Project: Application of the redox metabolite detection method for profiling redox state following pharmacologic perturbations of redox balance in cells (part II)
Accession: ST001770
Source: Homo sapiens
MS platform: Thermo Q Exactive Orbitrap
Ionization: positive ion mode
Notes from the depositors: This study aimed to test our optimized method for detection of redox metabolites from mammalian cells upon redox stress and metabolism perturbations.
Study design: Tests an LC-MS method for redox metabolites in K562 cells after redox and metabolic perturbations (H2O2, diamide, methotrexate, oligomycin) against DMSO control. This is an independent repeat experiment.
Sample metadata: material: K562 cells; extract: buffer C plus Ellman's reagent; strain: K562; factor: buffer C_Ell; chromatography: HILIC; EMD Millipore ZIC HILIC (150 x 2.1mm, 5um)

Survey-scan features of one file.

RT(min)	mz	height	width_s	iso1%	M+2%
14.21	643.300	2.2e5	24	-	-
14.21	779.607	1.7e5	9	-	-
14.21	893.544	1.6e5	15	42	-
14.21	213.065	1.3e5	33	-	-
14.21	87.079	1.2e5	17	-	-
14.21	115.086	9.0e4	13	-	-
14.21	387.187	7.8e4	11	-	-
14.21	114.055	7.8e4	26	-	-
14.21	100.112	7.2e4	20	-	-
14.21	131.129	6.9e4	13	-	-
14.25	714.558	3.7e5	17	-	-
14.25	175.132	2.9e5	9	-	-
14.25	469.189	2.0e5	30	-	-
14.25	817.409	1.8e5	19	-	-
14.25	583.270	1.3e5	19	-	-
14.25	373.187	1.2e5	19	-	-
14.25	139.123	1.0e5	153	-	-
14.25	562.291	8.8e4	9	-	-
14.25	547.299	8.3e4	17	-	-
14.29	175.101	2.1e5	24	-	-
14.29	175.132	2.0e5	11	-	-
14.29	238.114	2.0e5	35	-	-
14.29	175.145	1.5e5	11	-	-
14.29	130.142	1.2e5	35	-	-
14.29	175.078	9.6e4	15	-	-
14.29	659.264	7.8e4	9	-	-
14.29	139.050	7.8e4	234	-	-
14.29	84.044	7.8e4	54	-	-
14.32	179.090	2.8e5	37	-	-
14.32	665.281	1.8e5	26	-	-
14.32	235.098	1.5e5	37	-	-
14.32	409.158	1.2e5	30	-	-
14.32	589.286	1.0e5	24	-	-
14.32	175.168	9.7e4	11	-	-
14.32	393.181	8.6e4	11	-	-
14.32	138.102	8.0e4	173	-	-
14.32	184.123	7.9e4	24	-	-
14.32	120.055	6.5e4	276	-	-
14.32	150.026	5.3e4	13	-	-
14.36	219.082	8.1e5	41	-	-
14.36	621.567	2.0e5	22	-	-
14.36	415.175	1.7e5	15	-	-
14.36	119.085	1.4e5	155	-	-
14.36	328.011	8.4e4	48	-	-
14.36	313.074	7.1e4	13	-	-
14.36	428.035	6.1e4	9	-	-
14.36	311.042	5.1e4	13	-	-
14.39	295.077	2.1e5	26	-	-
14.39	828.088	1.2e5	20	-	-
14.39	508.002	1.2e5	114	-	-
14.39	235.047	7.7e4	15	-	-
14.39	253.058	7.2e4	15	-	-
14.39	325.046	6.7e4	17	-	-
14.39	282.221	6.2e4	66	-	-
14.39	408.188	5.9e4	9	-	-
14.39	250.188	5.1e4	59	-	-
14.39	523.997	4.7e4	24	-	-
14.43	317.059	3.0e5	20	-	-
14.43	252.163	1.8e5	24	-	-
14.43	241.064	1.4e5	20	-	-
14.43	339.041	1.2e5	17	-	-
14.43	259.075	1.1e5	20	-	-
14.43	136.021	1.1e5	276	-	-
14.43	175.136	8.9e4	9	-	-
14.43	252.996	7.9e4	280	-	-
14.43	132.077	6.0e4	68	-	-
14.43	295.064	4.9e4	9	-	-
14.43	235.056	4.9e4	13	-	-
14.47	333.024	8.7e4	20	-	-
14.47	177.113	5.4e4	59	-	-
14.47	86.060	5.3e4	142	-	-
14.47	355.005	4.9e4	11	-	-
14.47	502.001	4.7e4	53	-	-
14.50	175.127	4.1e5	20	-	-
14.50	175.179	1.2e5	15	-	-
14.50	621.693	7.6e4	9	-	-
14.50	132.065	6.2e4	169	-	-
14.54	215.223	1.0e5	107	-	-
14.54	828.255	7.5e4	31	-	-
14.54	391.283	6.3e4	57	-	-
14.54	128.070	5.5e4	107	-	-
14.58	313.175	8.5e4	267	-	-
14.58	205.086	7.5e4	267	-	-
14.58	220.133	7.3e4	258	-	-
14.58	310.008	6.6e4	72	-	-
14.58	146.159	5.8e4	20	-	-
14.58	212.164	4.8e4	11	-	-
14.58	212.086	4.6e4	15	-	-
14.61	340.267	1.9e5	263	-	-
14.61	714.725	1.5e5	17	-	-
14.61	146.171	5.5e4	9	-	-
14.65	383.399	1.2e5	118	-	-
14.65	127.061	4.9e4	68	-	-
14.69	714.808	9.6e4	9	-	-
14.69	484.975	7.6e4	66	-	-
14.69	362.984	6.2e4	98	-	-
14.69	154.086	5.2e4	263	-	-
14.72	163.075	6.4e4	280	-	-
14.72	827.919	4.8e4	24	-	-
14.76	100.112	6.0e4	109	-	-
